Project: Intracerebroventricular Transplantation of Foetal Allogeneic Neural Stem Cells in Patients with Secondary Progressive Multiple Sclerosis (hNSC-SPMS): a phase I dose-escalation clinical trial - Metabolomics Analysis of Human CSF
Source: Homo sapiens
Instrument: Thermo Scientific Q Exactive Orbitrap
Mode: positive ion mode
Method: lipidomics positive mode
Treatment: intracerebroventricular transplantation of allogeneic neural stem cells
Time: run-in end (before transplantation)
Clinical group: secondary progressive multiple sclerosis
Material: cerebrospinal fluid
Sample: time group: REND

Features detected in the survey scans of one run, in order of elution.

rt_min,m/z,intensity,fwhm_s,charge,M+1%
1.79,218.106,3.9e4,15,-,-
1.81,413.275,2.7e5,5,-,-
1.81,133.013,1.5e5,5,-,-
1.81,325.022,1.1e5,11,-,-
1.81,526.432,1.0e5,10,-,-
1.83,370.355,1.6e5,7,-,-
1.83,268.996,1.4e5,6,-,-
1.83,248.987,1.2e5,6,-,-
1.83,143.055,9.3e4,71,-,-
1.83,218.070,9.0e4,18,-,-
1.83,173.128,7.7e4,199,-,-
1.83,279.148,5.5e4,43,-,-
1.83,167.154,4.2e4,15,-,-
1.85,326.378,1.0e5,7,-,-
1.85,200.996,6.0e4,17,-,-
1.87,325.235,2.7e5,15,-,-
1.87,385.243,2.2e5,8,-,-
1.87,422.133,2.1e5,8,-,-
1.87,303.253,1.4e5,10,-,-
1.87,633.152,9.3e4,11,-,-
1.89,288.079,2.4e5,10,-,-
1.89,289.076,2.3e5,6,-,-
1.89,252.148,2.2e5,6,-,-
1.89,308.025,1.9e5,12,-,-
1.89,253.017,1.5e5,12,-,-
1.89,147.062,1.5e5,15,-,-
1.89,375.077,1.3e5,37,-,-
1.89,466.258,1.3e5,63,-,-
1.89,286.009,1.2e5,11,-,-
1.89,234.007,1.2e5,7,-,-
1.89,438.379,1.1e5,15,-,-
1.89,438.616,1.0e5,10,-,-
1.89,268.034,1.0e5,10,-,-
1.89,482.404,9.4e4,18,-,-
1.89,171.031,9.1e4,10,-,-
1.89,271.066,9.0e4,16,-,-
1.89,273.045,8.0e4,10,-,-
1.89,255.108,7.8e4,9,-,-
1.89,194.070,7.3e4,5,-,-
1.89,336.326,6.9e4,34,-,-
1.89,420.331,6.2e4,10,-,-
1.89,139.123,6.1e4,27,-,-
1.89,140.986,5.2e4,18,-,-
1.89,221.084,5.0e4,7,-,-
1.91,212.081,2.8e5,9,-,-
1.91,171.014,2.7e5,7,-,-
1.91,252.035,2.6e5,11,-,-
1.91,303.055,2.5e5,6,-,-
1.91,133.013,2.3e5,9,-,-
1.91,177.125,1.9e5,7,-,-
1.91,230.980,1.9e5,12,-,-
1.91,522.204,1.9e5,7,-,-
1.91,153.003,1.9e5,7,-,-
1.91,208.040,1.8e5,10,-,-
1.91,152.024,1.7e5,7,-,-
1.91,230.998,1.7e5,11,-,-
1.91,134.640,1.6e5,7,-,-
1.91,170.034,1.5e5,7,-,-
1.91,270.068,1.5e5,6,-,-
1.91,194.030,1.4e5,6,-,-
1.91,345.067,1.3e5,13,-,-
1.91,327.057,1.3e5,9,-,-
1.91,193.050,1.3e5,6,-,-
1.91,401.167,1.1e5,11,-,-
1.91,254.014,1.1e5,9,-,-
1.91,235.118,1.1e5,7,-,-
1.91,178.476,1.0e5,6,-,-
1.91,345.101,1.0e5,11,-,-
1.91,253.996,1.0e5,10,-,-
1.91,339.093,9.0e4,11,-,-
1.91,204.113,8.7e4,57,-,-
1.91,177.102,7.1e4,6,-,-
1.91,437.272,7.0e4,13,-,-
1.93,287.097,2.0e5,10,-,-
1.93,239.076,2.0e5,10,-,-
1.93,500.128,1.7e5,4,-,-
1.93,181.071,1.2e5,9,-,-
1.93,579.071,1.0e5,6,-,-
1.93,538.197,8.4e4,5,-,-
1.95,706.190,2.5e5,5,-,-
1.95,709.147,1.9e5,5,-,-
1.95,710.148,1.5e5,5,-,-
1.95,159.033,1.2e5,89,-,-
1.95,596.135,6.6e4,10,-,-
1.98,401.075,2.6e5,6,1,33
1.98,326.965,2.2e5,5,-,-
1.98,357.049,2.2e5,10,-,-
1.98,449.097,2.1e5,7,-,-
1.98,361.025,2.0e5,6,-,-
1.98,523.069,1.8e5,12,-,-
1.98,433.084,1.4e5,15,-,-
1.98,419.085,1.2e5,5,-,-
1.98,343.013,1.1e5,12,-,-
1.98,248.983,8.0e4,7,-,-
1.98,352.320,6.6e4,16,-,-
1.98,139.988,5.7e4,16,-,-
2.00,360.027,2.3e5,7,-,-
2.00,491.125,1.6e5,5,-,-
2.00,344.977,1.5e5,6,-,-
2.00,357.300,1.1e5,10,-,-
2.00,324.986,1.1e5,16,-,-
2.00,361.007,9.1e4,5,-,-
2.00,419.262,6.5e4,16,-,-
2.02,471.060,1.6e5,6,-,-
2.02,521.117,8.0e4,10,-,-
2.02,265.167,6.9e4,12,-,-
2.02,228.159,5.2e4,83,-,-
2.04,526.317,7.1e4,11,-,-
2.04,200.996,5.2e4,6,-,-
2.06,659.224,2.5e5,5,-,-
2.06,653.120,2.0e5,4,-,-
2.06,595.137,1.1e5,11,-,-
2.06,203.076,6.8e4,9,-,-
2.08,563.090,1.8e5,6,-,-
2.08,149.023,1.4e5,12,-,-
2.10,387.310,2.4e5,9,1,29
2.10,452.394,9.2e4,9,-,-
2.12,674.462,1.5e5,4,-,-
2.12,269.211,6.4e4,21,-,-
2.12,167.048,6.3e4,7,-,-
2.12,427.304,5.5e4,7,-,-
2.14,724.408,2.4e5,7,-,-
2.14,778.210,2.1e5,7,-,-
2.14,659.288,1.6e5,9,-,-
2.14,819.236,1.6e5,9,-,-
2.14,354.336,9.0e4,9,-,-
2.14,299.257,6.4e4,9,-,-
2.16,551.166,2.5e5,4,-,-
2.16,612.217,1.8e5,7,-,-
2.16,345.067,1.6e5,7,-,-
2.16,563.165,1.6e5,9,1,38
2.16,820.237,1.5e5,6,-,-
2.16,267.997,1.4e5,6,-,-
2.16,133.013,1.1e5,7,-,-
2.16,619.140,1.0e5,7,-,-
2.16,339.039,1.0e5,16,-,-
2.16,286.989,9.1e4,10,-,-
2.16,269.977,9.0e4,9,-,-
2.16,450.340,8.3e4,11,-,-
2.18,329.035,1.3e5,7,-,-
2.18,610.238,1.2e5,12,-,-
2.18,370.354,7.5e4,11,-,-
2.18,148.065,7.3e4,11,-,-
2.18,283.039,6.3e4,10,-,-
2.18,266.988,6.2e4,14,-,-
2.18,221.084,6.1e4,12,-,-
2.18,286.009,6.0e4,7,-,-
2.18,175.064,4.0e4,9,-,-
2.20,475.003,2.4e5,5,-,-
2.20,563.075,1.9e5,6,-,-
2.20,656.195,1.6e5,5,-,-
2.20,657.192,1.6e5,5,-,-
2.20,429.252,1.1e5,6,-,-
2.20,507.065,8.9e4,15,-,-
2.20,594.067,8.5e4,9,-,-
2.22,572.149,1.1e5,5,-,-
2.22,491.035,1.0e5,12,-,-
2.24,730.244,2.1e5,4,-,-
2.24,731.244,1.7e5,4,-,-
2.24,408.117,7.7e4,43,-,-
2.24,211.144,6.0e4,79,-,-
2.24,166.052,4.6e4,15,-,-
2.26,506.087,1.8e5,11,-,-
2.28,228.196,2.9e5,10,-,-
2.28,238.078,2.7e5,5,-,-
2.28,444.380,1.8e5,7,-,-
2.28,239.076,1.8e5,7,-,-
2.28,181.071,1.7e5,7,-,-
2.28,545.080,1.5e5,7,-,-
2.28,515.102,1.3e5,5,-,-
2.28,374.080,1.1e5,9,-,-
2.28,163.060,1.0e5,6,-,-
2.28,408.308,9.7e4,5,-,-
2.28,489.055,6.4e4,21,-,-
2.28,226.180,6.3e4,7,-,-
2.30,521.117,1.0e5,11,1,48
2.30,710.146,7.1e4,7,-,-
2.30,321.315,5.5e4,6,-,-
2.32,382.044,2.3e5,6,1,28
2.32,462.147,2.1e5,12,-,-
2.32,357.049,1.8e5,14,-,-
2.32,419.085,1.6e5,6,-,-
2.32,627.161,1.3e5,9,-,-
2.32,433.084,1.3e5,6,-,-
2.34,947.235,2.6e5,5,1,81
2.34,547.117,2.4e5,7,1,39
2.34,491.125,2.0e5,7,-,-
2.34,695.094,2.0e5,11,-,-
2.34,567.117,1.9e5,6,-,-
2.34,344.976,1.8e5,6,-,-
2.34,475.185,1.8e5,9,-,-
2.34,655.102,1.7e5,7,-,-
2.34,696.096,1.6e5,6,1,66
2.34,342.017,1.4e5,10,-,-
2.34,433.047,1.3e5,7,-,-
2.34,433.065,1.2e5,9,-,-
2.34,324.986,1.2e5,9,-,-
2.34,597.114,1.0e5,17,-,-
2.34,450.165,9.8e4,9,-,-
2.34,343.014,9.3e4,14,-,-
